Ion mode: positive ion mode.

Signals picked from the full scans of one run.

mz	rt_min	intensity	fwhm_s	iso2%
952.602	16.96	2.0e1	3	-
666.681	16.97	3.2e1	4	-
487.354	16.97	2.5e1	6	-
512.513	16.97	2.5e1	4	-
594.388	16.97	1.6e1	6	-
506.455	16.97	1.5e1	3	-
931.507	16.97	1.3e1	4	-
635.628	16.98	3.7e1	3	-
670.615	16.98	3.1e1	3	-
738.712	16.98	1.9e1	3	-
697.650	16.99	5.9e1	4	-
698.647	16.99	4.5e1	4	-
303.302	16.99	4.3e1	2	-
955.607	16.99	3.7e1	6	-
593.410	16.99	3.5e1	5	-
545.469	16.99	2.8e1	4	-
304.971	16.99	2.4e1	4	-
304.303	16.99	2.1e1	7	-
915.444	16.99	1.5e1	4	-
730.701	17.00	3.0e1	4	-
651.651	17.00	3.0e1	4	-
593.392	17.00	2.9e1	8	-
211.170	17.00	2.8e1	2	-
732.737	17.00	2.7e1	6	-
585.509	17.00	2.7e1	2	-
639.659	17.01	2.9e1	7	-
600.540	17.01	2.9e1	4	-
700.670	17.01	3.6e1	3	-
313.330	17.01	3.5e1	3	-
555.424	17.01	1.2e1	4	-
507.361	17.01	1.1e1	3	-
427.300	17.02	2.7e1	5	-
685.636	17.02	2.3e1	3	-
103.955	17.02	1.5e1	7	-
326.872	17.02	1.5e1	4	-
954.605	17.03	5.2e1	5	-
704.683	17.03	4.5e1	3	-
702.666	17.03	4.3e1	4	-
1028.534	17.03	2.3e1	5	-
393.290	17.03	2.3e1	5	-
